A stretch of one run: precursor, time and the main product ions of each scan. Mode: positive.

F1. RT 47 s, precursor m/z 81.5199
+++ [above 25% of base peak]:
79.0156

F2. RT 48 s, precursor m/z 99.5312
+++ [above 25% of base peak]:
96.0101 88.0241 87.0023 97.0268 82.0203 79.0142 78.0013

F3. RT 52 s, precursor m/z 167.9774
+++ [above 25% of base peak]:
167.9774 144.9599 149.9691
++ [5-25%]:
125.9875 148.9725 151.0961 146.0315 142.9794 151.0496 145.0026 139.0509 148.0566 126.9762 144.0035

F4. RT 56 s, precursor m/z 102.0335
+++ [above 25% of base peak]:
88.0223 79.0156 84.9593

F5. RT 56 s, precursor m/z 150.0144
+++ [above 25% of base peak]:
106.0192 118.0372 88.0140 89.0598 150.0182 105.9612 118.0048 139.0604 131.9980

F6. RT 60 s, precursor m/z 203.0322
+++ [above 25% of base peak]:
143.9984 163.0121 144.0744 129.9940 161.9467 162.0037 162.9980 102.9683 140.9986 180.0243 183.9914 88.9751 163.0023 185.9979

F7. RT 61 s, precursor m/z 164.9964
+++ [above 25% of base peak]:
124.0845 149.9787 141.9778 145.0623 108.0616 114.9704 118.9373 125.9860 161.0146 159.9869 111.1211 100.9348 107.0533 98.9749

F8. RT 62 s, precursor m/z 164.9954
+++ [above 25% of base peak]:
124.0888 141.9785 125.9817 143.9668 148.0083 142.9629 139.9786 160.9013 150.9838 106.9465 147.9648

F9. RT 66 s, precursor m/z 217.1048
+++ [above 25% of base peak]:
155.1085 217.1048 115.9790 143.9918 193.9504 194.9568 174.9947 176.9385 214.9607 157.9792 194.9318 155.0763 158.9252 154.9971

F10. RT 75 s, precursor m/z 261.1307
+++ [above 25% of base peak]:
261.1313 203.0306 250.9528 127.1063 177.9973 97.0614 230.0018 220.0442 201.9466 217.9581 217.0784 243.0229 143.9977 183.0324

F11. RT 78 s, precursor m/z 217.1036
+++ [above 25% of base peak]:
191.0103 115.9827 187.9276 194.9419 194.0740 130.9816 200.0746 163.9334 174.9518 186.9205 125.9856 162.0121
++ [5-25%]:
178.1748

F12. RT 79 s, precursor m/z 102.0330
+++ [above 25% of base peak]:
88.0221 79.0158 97.0275
++ [5-25%]:
91.0240 78.9697 84.9597 99.0241 100.0336 80.0135
+ [below 5%]:
99.9701 99.8866 89.0013 90.9172

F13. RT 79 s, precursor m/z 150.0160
+++ [above 25% of base peak]:
132.0058 98.9569 110.0149 128.0179 130.0075 150.0174 122.0162 139.9804 106.0351
++ [5-25%]:
110.0003 131.0683 105.0322 146.0274
+ [below 5%]:
92.1078

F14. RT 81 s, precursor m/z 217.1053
+++ [above 25% of base peak]:
217.1067 211.0081 159.1127 163.0389
++ [5-25%]:
194.9812 176.9299 211.9681 129.9826 150.0101 194.9429 212.9548 152.9490 164.9663 174.9915

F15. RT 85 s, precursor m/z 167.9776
+++ [above 25% of base peak]:
167.9760 149.9686 116.9659
++ [5-25%]:
124.0343 142.9818 144.0012 151.0325 97.0264 126.9469 123.0355 126.9721 139.9838 138.9875 144.9631

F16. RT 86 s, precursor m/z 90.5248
+++ [above 25% of base peak]:
79.0160 88.0222 87.0040 88.0624
++ [5-25%]:
89.0222

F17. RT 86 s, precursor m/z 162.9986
+++ [above 25% of base peak]:
139.9842 162.9955 117.0563 79.9625 98.9572 117.9982 143.9914 141.9780 97.9944 145.0002 80.9397
++ [5-25%]:
158.0090 126.9856 84.9595

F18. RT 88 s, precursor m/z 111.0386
+++ [above 25% of base peak]:
88.0219 87.0003 87.0207 105.0122 100.0082 93.0416 107.0328 79.0176 99.0116 97.0266 109.0352 82.9972
++ [5-25%]:
91.9193 77.9923

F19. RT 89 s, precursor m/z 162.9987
+++ [above 25% of base peak]:
139.9825 143.9798
++ [5-25%]:
97.9885 162.9991 125.9862 121.9695 138.9854 141.9733 161.0905 116.0668 159.0004 149.9790 144.0848
+ [below 5%]:
140.8220

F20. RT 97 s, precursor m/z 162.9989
+++ [above 25% of base peak]:
139.9821 121.9702 132.0079 149.0862 143.9985 141.0269 162.9967

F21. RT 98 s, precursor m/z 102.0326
+++ [above 25% of base peak]:
88.0209 79.0182 97.0262 84.9571 87.8925
++ [5-25%]:
98.1103

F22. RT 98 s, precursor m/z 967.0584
+++ [above 25% of base peak]:
922.0024 434.7338 566.9703 820.2655 851.2731 320.9277
++ [5-25%]:
719.9053 814.8480 341.9362 433.9590 534.7346 790.0031 917.9150 591.8254

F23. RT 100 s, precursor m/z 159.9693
+++ [above 25% of base peak]:
159.9685 141.9582 97.9683 113.9667 143.9248 115.9832 139.0555 133.0610 97.9884
++ [5-25%]:
124.9660 141.0956 118.9634 131.0163 140.0255

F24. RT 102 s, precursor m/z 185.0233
+++ [above 25% of base peak]:
97.9885 142.9796 143.9974 99.9665 163.0039 179.9848 160.9744 115.9640 113.9602 180.0168 107.0863 125.0329 125.9907 161.9698

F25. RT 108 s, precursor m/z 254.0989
+++ [above 25% of base peak]:
254.0973 239.1479 209.0058 229.0051 171.1372 194.0108 213.9556 212.0116 221.0187 201.1283 248.9194 172.0923 135.9639 195.1257

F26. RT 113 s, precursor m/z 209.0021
+++ [above 25% of base peak]:
185.9894 167.9838 157.9988 186.9645 159.0075 166.9540 167.0080 184.9771 124.0785 142.9816 143.9986 164.9486 171.9880 140.9845

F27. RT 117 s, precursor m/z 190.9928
+++ [above 25% of base peak]:
167.9758
++ [5-25%]:
149.9651 139.9818 143.9953 168.9771 190.9904 140.9799 105.9762 173.1111 114.0895 172.9568 98.9546 122.9715 131.0913

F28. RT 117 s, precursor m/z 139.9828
+++ [above 25% of base peak]:
139.9824 82.0241 116.9639 98.9530 79.9553
++ [5-25%]:
126.9564 121.9725 124.0630 80.9450 125.9676 81.9480 122.9670 110.1028 123.9258

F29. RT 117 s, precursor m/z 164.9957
+++ [above 25% of base peak]:
124.0862 100.9308 106.0230 149.0864 125.0349 153.0968 142.9603 137.9837 146.9361 125.9838 146.0338 143.9891 151.9721 132.0035

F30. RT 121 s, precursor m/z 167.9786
+++ [above 25% of base peak]:
167.9799 117.9619 84.9615
++ [5-25%]:
149.9639 98.9515 139.9808 126.9535 149.9818 144.9663 121.9686 108.9401 119.8676 148.9827 150.0155

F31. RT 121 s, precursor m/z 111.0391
+++ [above 25% of base peak]:
97.0278 79.0154 87.0024 109.0148 111.0398 88.9474 88.0219 96.0091 100.0304 99.0148
++ [5-25%]:
97.9022 108.0227 97.0933 97.0522

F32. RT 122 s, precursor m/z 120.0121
+++ [above 25% of base peak]:
97.0263 117.0158 98.0301 106.0399 97.9887 82.9395 112.9757
+ [below 5%]:
86.9950 89.8686

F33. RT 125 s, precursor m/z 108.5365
+++ [above 25% of base peak]:
97.0247 87.0042 106.0316

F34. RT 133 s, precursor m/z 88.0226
+++ [above 25% of base peak]:
88.0237

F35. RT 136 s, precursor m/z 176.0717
+++ [above 25% of base peak]:
176.0688 150.0128 136.0761 106.9909 169.9924 135.9463 160.1010 132.0055 116.0716 154.0610
++ [5-25%]:
110.0679 128.0190 116.9752 111.0128

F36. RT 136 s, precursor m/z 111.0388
+++ [above 25% of base peak]:
97.0251 88.0227 87.0047 100.0318 109.0335 106.0337 99.0120 111.0398 83.0699 79.0157 96.0091 89.0206
++ [5-25%]:
97.0581 99.0267

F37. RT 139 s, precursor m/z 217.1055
+++ [above 25% of base peak]:
217.1056 204.0835 148.0303 158.0775 195.0015 103.0676 173.1038 137.1307 156.9265 158.0568 127.0374 130.9597 172.9626 87.0413

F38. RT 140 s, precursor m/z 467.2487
+++ [above 25% of base peak]:
467.2504 86.0978 219.0172 371.8858 375.2327 323.2162 377.9991 450.0782 328.3586 363.0061 420.0504 330.8455 400.2776 463.1245

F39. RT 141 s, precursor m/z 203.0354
+++ [above 25% of base peak]:
143.9969 187.0984 163.0146 182.0717 179.0015 180.0172 186.9489 183.0441 139.9836 177.9875 87.0376 158.0019 162.0039 98.9851

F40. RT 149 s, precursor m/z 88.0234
+++ [above 25% of base peak]:
86.0078 79.0181 79.2923

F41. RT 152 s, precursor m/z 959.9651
+++ [above 25% of base peak]:
959.9665 767.5512 874.4738 561.5324 774.7119 536.1494 556.9670 517.1470 857.9494 703.2032 613.7935 509.8440 575.1018 838.9258

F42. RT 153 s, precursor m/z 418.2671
+++ [above 25% of base peak]:
401.2399 402.2427
++ [5-25%]:
418.2613 189.1082 133.0854 119.0744 89.0618 251.1779 101.0599 163.1011 172.9339 251.1561 263.8301 403.2708

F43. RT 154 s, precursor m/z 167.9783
+++ [above 25% of base peak]:
149.9653 125.9851 167.9798 162.0082 143.9961 136.0782 121.9702 139.9860 109.1041 85.9596 139.9578 117.9683 127.9694 123.1021

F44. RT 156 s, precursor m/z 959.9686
+++ [above 25% of base peak]:
959.9680 254.1108 768.3679 699.0717 898.1207 248.8801 865.2339 376.9569 451.6706 235.1396 631.6899 322.9309 652.6786 801.6381

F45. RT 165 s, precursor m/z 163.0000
+++ [above 25% of base peak]:
139.9822 159.0304
++ [5-25%]:
84.9595 149.9789 145.1032 97.9865 163.0017 144.9883 121.9655 80.9451 145.0505 138.9853 151.0742 116.9660

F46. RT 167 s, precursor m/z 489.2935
+++ [above 25% of base peak]:
489.2892 295.2881 320.9792 383.4188 189.1109 255.9520 349.3973 209.9334 239.1532 89.0600 426.2016 214.8824 172.0983 209.0873

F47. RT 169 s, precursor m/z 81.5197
+++ [above 25% of base peak]:
79.0170

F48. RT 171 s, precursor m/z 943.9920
+++ [above 25% of base peak]:
943.9982 280.0541 586.9099 799.3306 87.0413 272.1127 461.5301 775.9630 693.5305 615.7801 424.1147 774.6454 859.9422
++ [5-25%]:
816.7314

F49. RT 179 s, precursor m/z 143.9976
+++ [above 25% of base peak]:
84.9576 122.0184 125.9919 83.0245 125.0940 97.9906 104.0083 121.9663 125.0197 115.9984 131.9604 96.9600 101.9483 101.0690

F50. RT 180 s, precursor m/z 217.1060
+++ [above 25% of base peak]:
217.1076 111.0438 200.9541 97.9964 177.0628 194.9700 146.0773 176.9702 192.9439
++ [5-25%]:
211.0147 131.9923 194.9374 187.9259 159.0857

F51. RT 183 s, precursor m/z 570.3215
+++ [above 25% of base peak]:
249.1173 570.3154 434.0107 171.9209 328.2397 259.0945 171.0617 472.4212 455.0140 547.1154 568.2897 559.3860 530.1219 205.1472

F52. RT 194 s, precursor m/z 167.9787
+++ [above 25% of base peak]:
167.9769 149.9657 125.0419 108.9586 102.9666 157.9943 139.9826 156.0584 150.9676 118.9593 126.9545 108.9378
++ [5-25%]:
144.9621 158.0117

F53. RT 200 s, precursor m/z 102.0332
+++ [above 25% of base peak]:
79.0165 88.0226
++ [5-25%]:
97.0297 100.0340 91.0276 99.0267 84.9570
+ [below 5%]:
76.1060

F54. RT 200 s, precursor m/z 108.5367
+++ [above 25% of base peak]:
106.0298 98.0261 97.0267
++ [5-25%]:
98.0104

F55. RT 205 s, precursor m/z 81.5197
+++ [above 25% of base peak]:
79.0202

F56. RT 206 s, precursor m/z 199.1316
+++ [above 25% of base peak]:
199.1314
++ [5-25%]:
183.1494 156.1406 192.0888
+ [below 5%]:
176.0089 176.9756 159.0832 155.9715 84.9559 110.1030 166.0669 174.9712 189.0260 156.0808

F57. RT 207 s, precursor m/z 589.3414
+++ [above 25% of base peak]:
133.0883 415.2624 283.1828 586.8187 587.3120 470.2799 448.7798 155.0715 287.1450 89.0596 367.2000 586.2986 290.0498
++ [5-25%]:
503.7566

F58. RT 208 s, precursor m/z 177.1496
+++ [above 25% of base peak]:
101.0942 159.0909 154.0705 135.9737 132.0016 153.9570 115.0155 143.1034 177.1530 153.0613 150.0123 146.0606
++ [5-25%]:
159.1410 98.9693

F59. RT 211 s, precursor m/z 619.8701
+++ [above 25% of base peak]:
611.3595 481.2603 611.8619 133.0857 367.8748 291.2058 367.2078 458.0811 578.8220 479.2866 382.2321 282.1174 203.8110 239.1469

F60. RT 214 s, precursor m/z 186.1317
+++ [above 25% of base peak]:
163.1164 186.1312
++ [5-25%]:
155.9792 84.9579 145.1032 102.9587 127.0936 115.0647 155.0395 159.0132 183.1303 143.9958 181.1239 162.0081

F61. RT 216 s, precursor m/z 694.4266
+++ [above 25% of base peak]:
349.1906 688.8863 636.3906 688.4048 481.2560 95.0511 685.9137 446.9967 535.5978 482.2560 686.4603 597.8417 678.3934 301.0317

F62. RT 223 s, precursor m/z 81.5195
+++ [above 25% of base peak]:
79.0179 76.5195

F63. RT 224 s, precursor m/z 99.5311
+++ [above 25% of base peak]:
97.0310 90.0084 96.0118 88.0218 79.0142 87.0051

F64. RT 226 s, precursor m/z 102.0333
+++ [above 25% of base peak]:
88.0241 79.0174
++ [5-25%]:
97.0280 84.9594 91.0242 99.9293 100.1045 80.0323 99.8697 99.9790 99.8935

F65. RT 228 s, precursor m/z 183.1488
+++ [above 25% of base peak]:
97.9674 142.9789 177.9804 141.9586 137.0546 159.9687 130.0473 149.0731 150.0676 101.9477 143.9947 157.1441 180.9796 156.1449

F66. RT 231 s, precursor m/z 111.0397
+++ [above 25% of base peak]:
96.0100 99.0133 97.0285 100.0128 88.0214 109.0483 87.0038 106.0279
++ [5-25%]:
100.0486

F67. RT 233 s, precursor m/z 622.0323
+++ [above 25% of base peak]:
622.0339 606.4545 363.0306 486.9011 141.0330 355.0554 451.4945 565.9346
++ [5-25%]:
248.9750 569.4779 221.1478 442.4156 351.2221 589.6082

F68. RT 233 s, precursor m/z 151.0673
+++ [above 25% of base peak]:
137.0565 129.9816 110.0095 128.0552 128.0192 140.0595 132.0045 89.0584
++ [5-25%]:
107.0582
+ [below 5%]:
130.0088

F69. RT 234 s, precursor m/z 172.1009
+++ [above 25% of base peak]:
172.0970 132.0036 114.0903 122.0261 83.0846 155.1104 150.0138 153.9526 157.9599 126.9841 131.0080 149.9359 119.0856 148.9734

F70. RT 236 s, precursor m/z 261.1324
+++ [above 25% of base peak]:
261.1353 160.9851 240.0398 219.1765 140.0473
++ [5-25%]:
143.9955 203.1563 255.0975 200.1017 213.0506 243.9181 148.9246 203.0272 186.1183

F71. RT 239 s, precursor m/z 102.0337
+++ [above 25% of base peak]:
88.0217 79.0169 97.0284
++ [5-25%]:
100.0326 89.0208 82.0151 102.0330 84.9580 78.8767 92.8581 91.9236
+ [below 5%]:
88.0983 92.9827

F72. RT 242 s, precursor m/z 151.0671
+++ [above 25% of base peak]:
151.0654 109.0194 128.0192 132.9794 132.0091 101.0315 139.9936 137.0615 113.9609 117.0937

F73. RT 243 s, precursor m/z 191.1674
+++ [above 25% of base peak]:
167.9778 139.9810 149.9678 119.0532 149.9466 129.0132 172.9765
++ [5-25%]:
126.9619 140.9834 168.9843 185.9588 153.9898 114.0925 115.1099

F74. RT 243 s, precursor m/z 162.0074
+++ [above 25% of base peak]:
139.9836 143.9981 160.0839 119.0422 137.0584 102.9711 127.0916 149.0643 110.0409 145.0680 155.9796 151.0651 140.0475 137.9893

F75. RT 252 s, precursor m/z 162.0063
+++ [above 25% of base peak]:
143.9961 139.9808 162.0075 141.0300 97.9730 122.0170 122.9764 100.9712 97.9887 119.9787 138.9904 84.9561
+ [below 5%]:
131.0805

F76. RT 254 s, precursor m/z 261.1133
+++ [above 25% of base peak]:
261.1121 203.0418 143.9950 204.0296 171.0044 219.0789 240.0300
++ [5-25%]:
197.0334 143.9776 238.0351 242.0302 77.0420 96.9933 208.0305

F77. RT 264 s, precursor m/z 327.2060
+++ [above 25% of base peak]:
214.1203 211.1452 109.1021 318.1468 306.0926
++ [5-25%]:
215.1304 183.1304 140.0778 274.1338 286.0283 233.1286 294.1756 268.0582 302.9458

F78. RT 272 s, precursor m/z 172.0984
+++ [above 25% of base peak]:
114.0916 172.0948 121.0394 150.0499 150.0154 149.0094 131.9309 138.0427 131.0827
++ [5-25%]:
157.1833

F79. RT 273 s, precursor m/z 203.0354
+++ [above 25% of base peak]:
162.0026 145.9951 180.0207 101.9528 147.0429 186.9982 160.9850 198.0090 171.1088 175.1084 87.0414 109.1000 143.9961 98.9833

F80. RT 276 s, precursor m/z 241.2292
+++ [above 25% of base peak]:
241.2294 158.0844 202.0410
++ [5-25%]:
111.1131 197.0029 201.0079 237.1006 181.0510 216.0497 144.9958 172.1008 156.1083 159.8416
+ [below 5%]:
194.2444

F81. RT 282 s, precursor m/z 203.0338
+++ [above 25% of base peak]:
144.9973 87.0486 162.0343 180.0153 84.9577 143.0486 162.0092 194.1720 197.0109 143.9966 157.9642 160.9810 98.9869 163.0002

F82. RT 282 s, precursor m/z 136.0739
+++ [above 25% of base peak]:
136.0751
++ [5-25%]:
103.0110 96.0849 123.0799 134.0240 103.0292
+ [below 5%]:
110.0989

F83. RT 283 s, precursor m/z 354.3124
+++ [above 25% of base peak]:
354.3126 265.0131 302.2570 313.2150 254.1134 149.1063 288.1331 182.1869 249.8811 156.1727 258.9984 288.9268 331.2180 91.0523

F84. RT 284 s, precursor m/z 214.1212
+++ [above 25% of base peak]:
193.0326 184.0840 144.0040 97.9946 140.0801 125.9843 192.0229 153.1662 172.9758 165.0004 195.9050 137.9586
++ [5-25%]:
145.0150

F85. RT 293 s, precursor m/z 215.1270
+++ [above 25% of base peak]:
206.1190 168.9770 105.0543 144.9858 149.9375 169.0804 182.0498 172.1682 174.9946 181.0880 160.9819 134.0928 126.9811 130.9868

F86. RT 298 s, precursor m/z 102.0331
+++ [above 25% of base peak]:
88.0221 79.0155 97.0285
++ [5-25%]:
89.0260 91.0255 100.0349 97.1259 87.9171

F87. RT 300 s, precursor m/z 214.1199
+++ [above 25% of base peak]:
214.1237 187.9722 195.9158 126.9678 190.0057 193.0074 82.0238 165.0027 143.9993 185.1155 137.0956 125.9863 161.9952

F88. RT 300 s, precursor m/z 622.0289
+++ [above 25% of base peak]:
622.0288 398.1480 567.7157 356.2607 243.9421 89.0617 80.9470 396.1788 193.0461 408.9714 516.9474 455.9215 351.9582 527.8943

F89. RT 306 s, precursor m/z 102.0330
+++ [above 25% of base peak]:
88.0223 97.0280 79.0165
++ [5-25%]:
91.0237 80.0159 82.0184 100.0321
+ [below 5%]:
87.9562

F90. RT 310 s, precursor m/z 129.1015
+++ [above 25% of base peak]:
129.1022 105.0021 116.0004 111.1150 118.0350 98.9869 110.9809
+ [below 5%]:
94.9597

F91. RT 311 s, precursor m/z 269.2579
+++ [above 25% of base peak]:
269.2567 109.1098 186.1187 209.1582 157.0904 220.0296 152.9884 136.0056 133.9706 151.1471 191.0233 239.2135 154.9918 245.8861

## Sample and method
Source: Homo sapiens
Mass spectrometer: maXis
Preparation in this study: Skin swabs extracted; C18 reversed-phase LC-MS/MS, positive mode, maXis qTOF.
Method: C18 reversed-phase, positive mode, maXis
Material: skin swab
Title: Skin of the Hadza - C18-LC-MS/MS Positive Polarity
